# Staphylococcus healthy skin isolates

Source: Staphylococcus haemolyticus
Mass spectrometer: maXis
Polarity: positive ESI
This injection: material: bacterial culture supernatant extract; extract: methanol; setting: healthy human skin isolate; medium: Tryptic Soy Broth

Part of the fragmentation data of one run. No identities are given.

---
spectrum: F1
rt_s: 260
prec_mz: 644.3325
mz_values: [229.152,230.161,255.113,257.144,283.109,340.189,360.195,380.149,493.240,644.335]
intensity_values: [1.00,0.22,0.19,0.17,0.14,0.25,0.16,0.16,0.16,0.48]

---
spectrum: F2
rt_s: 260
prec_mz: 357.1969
mz_values: [179.054,183.186,215.142,226.092,227.147,229.155,231.108,247.123,259.169,275.110]
intensity_values: [0.16,0.18,0.16,0.19,0.15,1.00,0.29,0.50,0.17,0.31]

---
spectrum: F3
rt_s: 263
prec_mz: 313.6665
mz_values: [86.093,116.069,117.076,188.049,206.062,231.114,273.135,274.109,274.138,301.131]
intensity_values: [0.16,0.49,0.12,0.17,0.36,0.12,1.00,0.11,0.15,0.61]

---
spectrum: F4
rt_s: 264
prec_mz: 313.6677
mz_values: [116.070,117.075,183.151,188.046,205.073,206.054,231.123,273.134,301.127,302.131]
intensity_values: [1.00,0.11,0.11,0.21,0.12,0.12,0.14,0.40,0.41,0.09]

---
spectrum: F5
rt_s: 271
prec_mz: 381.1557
mz_values: [105.029,116.070,118.082,199.109,218.085,225.097,231.122,239.112,301.127,381.153]
intensity_values: [0.24,0.14,0.10,0.11,0.09,0.09,0.20,0.10,0.09,1.00]

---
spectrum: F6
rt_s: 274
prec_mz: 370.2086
mz_values: [183.148,206.054,211.135,229.152,230.153,273.135,274.136,301.128,302.136,308.195]
intensity_values: [0.35,0.32,0.21,1.00,0.17,1.00,0.29,0.74,0.20,0.20]

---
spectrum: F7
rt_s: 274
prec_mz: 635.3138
mz_values: [229.152,233.129,261.108,314.164,357.179,358.184,492.246,520.245,521.237,635.313]
intensity_values: [0.23,0.28,0.21,0.19,1.00,0.18,0.25,0.55,0.23,0.38]

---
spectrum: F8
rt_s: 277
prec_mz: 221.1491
mz_values: [221.113,221.147,221.209]
intensity_values: [0.15,1.00,0.06]

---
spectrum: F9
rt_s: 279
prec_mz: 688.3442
mz_values: [211.143,229.151,240.074,308.007,326.202,335.145,336.143,363.154,460.197,573.278]
intensity_values: [0.24,0.37,0.31,0.23,1.00,0.85,0.35,0.56,0.36,0.55]

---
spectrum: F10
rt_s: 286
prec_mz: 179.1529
mz_values: [120.078,123.078,123.090,124.877,149.110,174.051,179.150]
intensity_values: [0.06,0.04,0.08,0.02,0.05,0.04,1.00]

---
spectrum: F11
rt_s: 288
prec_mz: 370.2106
mz_values: [183.147,188.046,206.059,211.127,229.152,230.150,273.133,274.097,274.136,301.129]
intensity_values: [0.13,0.07,0.09,0.07,1.00,0.12,0.42,0.06,0.06,0.28]

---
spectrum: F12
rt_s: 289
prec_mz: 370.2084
mz_values: [211.147,229.153,230.151,231.117,231.171,237.183,273.130,274.134,301.121,302.130]
intensity_values: [0.14,1.00,0.17,0.14,0.10,0.11,0.52,0.14,0.17,0.20]

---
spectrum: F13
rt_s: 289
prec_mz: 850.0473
mz_values: [359.949,543.940,583.975,676.001,695.997,808.007,809.010,809.056,809.985,850.052]
intensity_values: [0.10,0.15,0.08,0.11,0.10,1.00,0.41,0.13,0.08,0.36]

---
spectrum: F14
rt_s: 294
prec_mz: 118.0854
mz_values: [83.036,118.085]
intensity_values: [0.13,1.00]

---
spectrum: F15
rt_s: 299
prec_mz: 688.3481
mz_values: [133.064,183.150,211.152,268.072,326.202,335.148,454.013,460.191,573.252,573.290]
intensity_values: [0.22,0.29,0.22,0.53,1.00,0.32,0.26,0.36,0.22,0.36]

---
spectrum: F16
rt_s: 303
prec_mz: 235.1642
mz_values: [134.105,195.943,200.869,210.915,235.166]
intensity_values: [0.13,0.06,0.06,0.04,1.00]

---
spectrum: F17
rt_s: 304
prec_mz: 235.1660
mz_values: [177.167,213.011,235.165]
intensity_values: [0.09,0.08,1.00]

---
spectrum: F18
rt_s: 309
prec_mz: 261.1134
mz_values: [111.115,116.075,179.183,193.959,197.196,205.163,219.107,235.983,243.194,256.022]
intensity_values: [0.13,0.09,0.11,0.10,0.08,0.10,0.12,0.09,1.00,0.09]

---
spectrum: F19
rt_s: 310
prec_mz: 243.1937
mz_values: [95.087,97.094,133.085,179.170,181.086,189.166,197.187,217.129,225.185,226.142]
intensity_values: [0.99,0.77,0.59,0.60,0.70,1.00,0.60,0.71,0.96,0.75]

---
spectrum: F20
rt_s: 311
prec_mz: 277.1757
mz_values: [152.158,161.104,203.055,219.101,219.122,233.106,248.990,260.212,277.173]
intensity_values: [0.08,0.08,0.09,0.10,0.09,0.07,0.05,0.07,1.00]

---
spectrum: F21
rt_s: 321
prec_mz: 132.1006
mz_values: [87.354,132.097]
intensity_values: [0.04,1.00]

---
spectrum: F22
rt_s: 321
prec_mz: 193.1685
mz_values: [167.064,193.170]
intensity_values: [0.09,1.00]

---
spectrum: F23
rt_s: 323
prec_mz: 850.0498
mz_values: [175.982,219.118,230.928,319.921,389.110,635.964,676.007,807.996,809.985,850.055]
intensity_values: [0.15,0.11,0.09,0.09,0.10,0.10,0.10,1.00,0.10,0.60]

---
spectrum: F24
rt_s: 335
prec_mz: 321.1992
mz_values: [267.189,267.269,289.109,297.038,316.143,317.092,319.174,321.203]
intensity_values: [0.07,0.12,0.04,0.19,0.08,0.12,0.12,1.00]

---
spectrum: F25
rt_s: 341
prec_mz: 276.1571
mz_values: [113.056,172.071,202.123,233.135,235.123,253.134,258.150,260.121,274.277,276.156]
intensity_values: [0.05,0.06,0.11,0.06,0.09,0.07,0.08,0.21,0.06,1.00]

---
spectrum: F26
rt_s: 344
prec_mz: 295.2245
mz_values: [126.853,175.154,193.111,221.111,222.113,277.183,277.216,293.146,293.259,295.224]
intensity_values: [0.12,0.11,0.14,0.54,0.13,0.29,0.39,0.09,0.18,1.00]

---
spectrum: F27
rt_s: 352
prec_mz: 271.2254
mz_values: [95.085,111.120,115.083,139.081,191.085,211.144,211.191,217.202,230.226,253.211]
intensity_values: [0.59,1.00,0.59,0.57,0.89,0.71,0.53,0.91,0.74,0.83]

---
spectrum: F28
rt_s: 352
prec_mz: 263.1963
mz_values: [239.024,263.198]
intensity_values: [0.13,1.00]

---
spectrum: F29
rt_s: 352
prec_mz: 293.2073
mz_values: [233.126,256.061,270.992,277.225,288.887,291.038,291.115,291.189,291.247,293.207]
intensity_values: [0.20,0.18,0.09,0.10,0.14,0.13,0.13,0.15,0.18,1.00]

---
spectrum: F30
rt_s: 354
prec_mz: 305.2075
mz_values: [91.057,119.051,172.066,212.235,221.099,239.912,246.069,252.163,278.218,305.208]
intensity_values: [0.13,0.10,0.09,0.08,0.08,0.08,0.07,0.10,0.07,1.00]

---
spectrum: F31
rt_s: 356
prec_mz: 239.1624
mz_values: [81.075]
intensity_values: [1.00]

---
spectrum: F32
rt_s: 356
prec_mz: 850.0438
mz_values: [245.942,250.920,279.933,319.939,320.914,359.954,543.957,807.987,808.994,850.055]
intensity_values: [0.16,0.19,0.15,0.13,0.13,0.13,0.17,1.00,0.22,0.36]

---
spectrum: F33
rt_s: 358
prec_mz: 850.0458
mz_values: [299.932,348.978,359.948,429.978,543.962,563.965,807.895,808.000,809.012,850.057]
intensity_values: [0.15,0.23,0.16,0.14,0.18,0.15,0.24,1.00,0.56,0.31]

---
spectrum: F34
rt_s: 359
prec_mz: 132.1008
mz_values: [86.096,132.100]
intensity_values: [0.33,1.00]

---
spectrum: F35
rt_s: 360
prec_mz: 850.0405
mz_values: [227.912,271.049,287.178,303.971,342.868,458.235,523.953,675.995,808.001,809.019]
intensity_values: [0.08,0.08,0.09,0.08,0.11,0.08,0.10,0.15,1.00,0.20]

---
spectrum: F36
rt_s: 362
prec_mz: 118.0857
mz_values: [117.945,118.082,118.476]
intensity_values: [0.14,1.00,0.03]

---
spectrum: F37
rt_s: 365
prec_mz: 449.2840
mz_values: [170.050,227.175,313.238,353.163,391.195,391.305,431.990,434.314,447.288,449.282]
intensity_values: [0.08,0.09,0.07,0.17,0.10,0.10,0.06,0.11,0.06,1.00]

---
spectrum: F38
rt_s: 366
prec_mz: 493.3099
mz_values: [189.101,215.085,222.891,284.111,284.992,285.244,296.002,299.157,340.140,441.783]
intensity_values: [0.40,0.61,0.59,0.43,0.46,0.50,0.47,1.00,0.52,0.48]

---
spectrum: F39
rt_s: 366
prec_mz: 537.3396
mz_values: [130.110,179.120,185.128,193.085,215.131,245.060,263.194,279.220,283.016,537.340]
intensity_values: [0.26,0.16,0.30,0.25,0.20,0.24,0.18,0.24,0.20,1.00]

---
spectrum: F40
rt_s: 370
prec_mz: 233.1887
mz_values: [111.117,135.077,163.078,163.111,164.084,164.111,177.128,185.117,209.936,233.185]
intensity_values: [0.08,0.21,0.10,0.53,0.16,0.09,0.17,0.08,0.09,1.00]

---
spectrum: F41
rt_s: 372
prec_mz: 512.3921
mz_values: [95.083,102.090,123.119,242.289,255.231,272.268,312.289,313.285,338.305,512.394]
intensity_values: [0.09,0.12,0.12,0.09,0.33,0.10,0.75,0.11,0.15,1.00]

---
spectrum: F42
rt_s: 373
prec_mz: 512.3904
mz_values: [84.044,123.118,241.140,255.230,312.287,314.900,367.223,466.011,475.077,512.387]
intensity_values: [0.18,0.14,0.16,0.57,1.00,0.16,0.13,0.16,0.16,0.90]

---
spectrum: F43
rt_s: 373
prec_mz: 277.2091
mz_values: [180.897,203.125,222.118,231.112,249.008]
intensity_values: [0.98,0.52,1.00,0.69,0.58]

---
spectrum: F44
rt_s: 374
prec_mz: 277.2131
mz_values: [95.083,99.984,173.156,191.090,241.087,243.052,249.008,261.217,275.283,277.209]
intensity_values: [0.08,0.08,0.07,0.09,0.06,0.05,0.10,0.07,0.09,1.00]

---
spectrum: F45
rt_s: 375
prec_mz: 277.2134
mz_values: [115.112,181.125,183.961,203.137,237.117,258.207,277.214]
intensity_values: [0.29,0.18,0.24,0.19,0.15,0.19,1.00]

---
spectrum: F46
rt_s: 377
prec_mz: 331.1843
mz_values: [169.166,233.114,263.106,270.919,275.126,277.125,289.101,295.234,329.185,331.188]
intensity_values: [0.05,0.14,0.11,0.10,0.05,0.09,0.08,0.07,0.08,1.00]

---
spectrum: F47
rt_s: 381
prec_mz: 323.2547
mz_values: [299.094,321.155,321.247,323.253]
intensity_values: [0.10,0.07,0.03,1.00]

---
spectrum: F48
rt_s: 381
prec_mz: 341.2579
mz_values: [151.077,179.103,183.124,189.122,285.160,285.189,286.196,301.144,339.260,341.258]
intensity_values: [0.08,0.09,0.12,0.06,0.07,0.03,0.06,0.10,0.07,1.00]

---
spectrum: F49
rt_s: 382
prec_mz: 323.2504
mz_values: [240.131,247.241,265.236,295.124,297.858,321.250,323.251]
intensity_values: [0.04,0.07,0.09,0.06,0.08,0.05,1.00]

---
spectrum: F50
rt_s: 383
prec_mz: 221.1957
mz_values: [90.968,123.088,163.121,221.198]
intensity_values: [0.08,0.20,0.11,1.00]

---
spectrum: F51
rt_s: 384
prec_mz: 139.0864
mz_values: [92.057,95.051,96.071,121.078,139.084]
intensity_values: [0.10,0.03,0.09,0.44,1.00]

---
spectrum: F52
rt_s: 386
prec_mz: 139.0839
mz_values: [80.944,92.059,109.077,110.058,121.076,139.086]
intensity_values: [0.04,0.03,0.15,0.06,0.18,1.00]

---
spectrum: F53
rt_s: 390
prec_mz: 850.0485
mz_values: [319.934,369.972,410.963,451.957,675.972,676.979,807.996,809.004,810.000,850.050]
intensity_values: [0.17,0.11,0.15,0.16,0.33,0.13,1.00,0.21,0.14,0.54]

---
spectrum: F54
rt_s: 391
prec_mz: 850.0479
mz_values: [181.044,244.898,258.990,359.946,543.948,567.823,675.997,807.993,808.993,850.056]
intensity_values: [0.13,0.15,0.13,0.17,0.25,0.15,0.21,1.00,0.14,0.47]

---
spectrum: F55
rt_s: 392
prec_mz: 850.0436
mz_values: [186.900,309.975,318.953,631.090,675.982,724.936,808.007,808.983,809.036,850.046]
intensity_values: [0.13,0.12,0.14,0.17,0.14,0.13,1.00,0.27,0.15,0.61]

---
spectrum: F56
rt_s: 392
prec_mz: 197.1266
mz_values: [91.045,168.060,169.122,179.176,180.085,197.125]
intensity_values: [0.04,0.04,0.04,0.05,0.04,1.00]

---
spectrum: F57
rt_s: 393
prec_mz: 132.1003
mz_values: [86.095,99.009,113.966,116.060,132.100]
intensity_values: [0.31,0.09,0.06,0.11,1.00]

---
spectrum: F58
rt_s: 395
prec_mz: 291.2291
mz_values: [118.053,192.171,249.108,249.182,289.113,291.225]
intensity_values: [0.05,0.11,0.16,0.22,0.07,1.00]

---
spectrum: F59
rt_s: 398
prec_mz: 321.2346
mz_values: [222.890,259.174,261.161,276.071]
intensity_values: [0.58,0.98,0.56,1.00]

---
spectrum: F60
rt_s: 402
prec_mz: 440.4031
mz_values: [242.876,283.256,340.281,340.318,341.314,343.240,366.350,418.004,421.368,440.397]
intensity_values: [0.17,0.38,0.30,0.21,0.22,0.13,0.15,0.18,0.14,1.00]

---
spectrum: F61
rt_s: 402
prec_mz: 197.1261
mz_values: [98.041,98.060,100.079,155.116,197.125]
intensity_values: [0.03,0.14,0.04,0.06,1.00]

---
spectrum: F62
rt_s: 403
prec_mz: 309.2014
mz_values: [83.024,171.019,233.145,249.038,269.061,278.231,291.213,291.261,309.199]
intensity_values: [0.15,0.15,0.08,0.09,0.08,0.03,0.13,0.12,1.00]

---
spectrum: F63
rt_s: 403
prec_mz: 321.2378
mz_values: [213.133,261.121,284.894,299.069,321.235]
intensity_values: [0.12,0.09,0.04,0.07,1.00]

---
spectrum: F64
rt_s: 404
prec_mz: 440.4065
mz_values: [122.101,145.085,153.091,195.115,256.818,284.262,339.127,340.310,384.347,440.407]
intensity_values: [0.22,0.13,0.20,0.16,0.19,0.23,0.11,0.15,0.17,1.00]

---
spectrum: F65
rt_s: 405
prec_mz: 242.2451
mz_values: [101.060,109.103,132.104,225.120,242.247]
intensity_values: [0.08,0.15,0.09,0.08,1.00]

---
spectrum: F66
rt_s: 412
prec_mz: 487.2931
mz_values: [259.194,263.045,319.102,320.111,375.166,431.171,431.228,432.235,433.255,487.288]
intensity_values: [0.08,0.65,0.61,0.14,1.00,0.16,0.72,0.17,0.08,0.63]

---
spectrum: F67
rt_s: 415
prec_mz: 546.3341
mz_values: [263.044,319.104,375.110,375.170,376.182,431.243,487.214,487.293,488.305,489.305]
intensity_values: [0.21,0.35,0.17,0.67,0.18,0.37,0.25,1.00,0.15,0.14]

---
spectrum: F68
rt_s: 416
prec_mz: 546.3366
mz_values: [259.085,263.043,313.207,319.118,375.168,376.166,431.247,487.281,487.311,488.305]
intensity_values: [0.20,0.60,0.25,0.50,1.00,0.24,0.25,0.80,0.71,0.39]

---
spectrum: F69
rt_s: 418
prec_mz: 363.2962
mz_values: [161.106,165.926,213.126,222.883,278.914,317.286,345.286,346.285,349.272,363.296]
intensity_values: [0.08,0.07,0.03,0.06,0.05,0.09,0.32,0.14,0.13,1.00]

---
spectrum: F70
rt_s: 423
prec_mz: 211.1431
mz_values: [151.144,183.146,211.140]
intensity_values: [0.07,0.21,1.00]

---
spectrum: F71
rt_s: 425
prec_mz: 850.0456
mz_values: [169.099,245.926,542.923,676.989,712.322,807.995,808.953,809.010,838.711,850.048]
intensity_values: [0.17,0.21,0.17,0.15,0.17,1.00,0.15,0.49,0.15,0.42]

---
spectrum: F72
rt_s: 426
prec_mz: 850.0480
mz_values: [191.933,245.939,251.952,340.919,370.186,484.230,807.885,808.006,808.997,850.042]
intensity_values: [0.15,0.21,0.16,0.20,0.23,0.16,0.19,1.00,0.39,0.41]

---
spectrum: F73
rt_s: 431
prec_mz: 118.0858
mz_values: [117.108,118.050,118.086]
intensity_values: [0.25,0.14,1.00]

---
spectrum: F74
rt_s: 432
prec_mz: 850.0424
mz_values: [225.002,266.926,471.954,498.987,502.011,543.957,563.978,675.975,808.001,850.038]
intensity_values: [0.13,0.11,0.14,0.10,0.10,0.11,0.11,0.13,1.00,0.29]

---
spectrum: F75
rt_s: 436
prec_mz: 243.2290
mz_values: [120.082,191.178,243.233]
intensity_values: [0.11,0.14,1.00]

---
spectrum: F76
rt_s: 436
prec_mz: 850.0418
mz_values: [230.959,317.931,318.910,675.957,807.859,807.986,808.055,809.003,810.057,850.033]
intensity_values: [0.16,0.19,0.16,0.14,0.18,1.00,0.17,0.32,0.15,0.51]

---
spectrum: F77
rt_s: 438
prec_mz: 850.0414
mz_values: [257.011,366.930,453.074,563.947,675.978,695.994,807.903,808.002,809.029,850.052]
intensity_values: [0.15,0.15,0.14,0.15,0.39,0.16,0.16,1.00,0.21,0.55]

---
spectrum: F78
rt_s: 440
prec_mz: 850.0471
mz_values: [152.064,248.907,431.949,451.951,643.094,807.916,807.993,808.008,809.006,850.057]
intensity_values: [0.23,0.34,0.24,0.25,0.26,0.27,1.00,0.98,0.37,0.60]

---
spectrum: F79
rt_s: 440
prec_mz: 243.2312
mz_values: [103.073,113.133,118.089,159.146,173.148,178.149,187.173,201.200,228.200,243.228]
intensity_values: [0.12,0.17,0.18,0.13,0.18,0.06,0.12,0.15,0.20,1.00]

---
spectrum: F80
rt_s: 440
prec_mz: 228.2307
mz_values: [164.938,181.083,184.138,200.968,211.102,226.150]
intensity_values: [1.00,0.60,0.81,0.67,0.60,0.56]

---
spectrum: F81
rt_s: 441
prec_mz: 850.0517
mz_values: [183.955,227.923,233.120,245.928,354.258,548.611,583.950,807.912,808.015,809.007]
intensity_values: [0.17,0.18,0.17,0.32,0.15,0.17,0.16,0.15,1.00,0.34]

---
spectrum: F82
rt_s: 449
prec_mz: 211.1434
mz_values: [211.073,211.088,211.144,211.566]
intensity_values: [0.12,0.11,1.00,0.04]

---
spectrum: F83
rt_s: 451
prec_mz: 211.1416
mz_values: [86.093,154.065,183.142,211.140]
intensity_values: [0.11,0.07,0.08,1.00]

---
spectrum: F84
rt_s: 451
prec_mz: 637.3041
mz_values: [337.010,338.021,393.085,470.129,525.159,581.161,581.243,582.255,583.254,637.310]
intensity_values: [0.21,0.12,0.08,0.06,0.16,0.06,0.70,0.10,0.12,1.00]

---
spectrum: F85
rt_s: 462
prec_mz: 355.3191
mz_values: [179.173,195.149,241.203,281.245,309.268,313.283,331.296,332.308,353.264,355.322]
intensity_values: [0.22,0.23,0.27,0.21,0.31,0.34,1.00,0.47,0.29,0.44]

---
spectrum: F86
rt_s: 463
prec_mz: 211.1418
mz_values: [210.103,211.098,211.143]
intensity_values: [0.14,0.13,1.00]

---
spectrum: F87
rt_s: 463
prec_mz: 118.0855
mz_values: [118.033,118.086,118.232]
intensity_values: [0.19,1.00,0.04]

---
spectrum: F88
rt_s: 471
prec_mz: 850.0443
mz_values: [175.987,218.978,327.987,493.369,675.969,675.994,807.930,807.991,809.006,850.056]
intensity_values: [0.18,0.17,0.15,0.30,0.18,0.18,0.21,1.00,0.23,0.60]

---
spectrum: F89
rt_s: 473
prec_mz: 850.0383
mz_values: [154.982,161.095,235.981,245.087,256.973,300.146,391.943,675.993,808.007,809.008]
intensity_values: [0.14,0.12,0.14,0.12,0.12,0.12,0.12,0.15,1.00,0.26]

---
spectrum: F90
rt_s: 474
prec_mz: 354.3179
mz_values: [95.014,143.090,147.079,230.133,285.260,313.299,331.296,332.305,333.280,335.331]
intensity_values: [0.19,0.15,0.22,0.17,0.15,0.19,1.00,0.33,0.18,0.18]

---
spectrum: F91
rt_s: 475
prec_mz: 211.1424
mz_values: [155.072,171.957,211.141]
intensity_values: [0.09,0.12,1.00]

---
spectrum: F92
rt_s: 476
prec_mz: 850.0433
mz_values: [252.909,319.915,343.243,449.943,552.006,583.973,675.981,807.998,808.960,809.021]
intensity_values: [0.16,0.22,0.20,0.19,0.14,0.18,0.21,1.00,0.26,0.17]

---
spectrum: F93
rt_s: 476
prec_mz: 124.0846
mz_values: [79.034,124.085]
intensity_values: [0.09,1.00]

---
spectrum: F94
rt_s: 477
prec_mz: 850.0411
mz_values: [280.784,360.917,390.995,471.969,494.934,543.982,648.985,675.995,807.991,850.043]
intensity_values: [0.18,0.15,0.15,0.15,0.16,0.18,0.15,0.21,1.00,0.34]

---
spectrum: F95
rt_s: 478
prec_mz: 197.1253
mz_values: [100.042,100.073,170.126,197.127]
intensity_values: [0.10,0.05,0.11,1.00]

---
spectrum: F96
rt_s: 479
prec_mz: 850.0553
mz_values: [222.989,245.795,245.942,291.940,408.988,451.823,655.959,675.984,808.006,808.971]
intensity_values: [0.12,0.13,0.19,0.12,0.14,0.12,0.18,0.23,1.00,0.12]

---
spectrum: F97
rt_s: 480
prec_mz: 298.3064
mz_values: [125.138,131.073,180.904,239.238,250.856,256.236,261.178,263.238,298.305]
intensity_values: [0.08,0.02,0.05,0.06,0.04,0.05,0.03,0.07,1.00]

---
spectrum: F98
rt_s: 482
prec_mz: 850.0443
mz_values: [299.930,339.934,471.942,565.295,655.982,807.333,807.839,807.913,808.001,850.043]
intensity_values: [0.13,0.11,0.13,0.11,0.12,0.12,0.11,0.16,1.00,0.30]

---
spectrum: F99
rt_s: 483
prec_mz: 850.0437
mz_values: [237.938,248.926,250.880,254.973,319.931,565.962,635.936,675.977,808.011,850.044]
intensity_values: [0.18,0.20,0.20,0.16,0.18,0.16,0.20,0.22,1.00,0.41]

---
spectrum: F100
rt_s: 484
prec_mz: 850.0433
mz_values: [234.955,265.020,319.932,388.982,451.952,675.960,808.019,808.984,809.017,850.045]
intensity_values: [0.21,0.28,0.47,0.24,0.22,0.21,1.00,0.20,0.37,0.73]
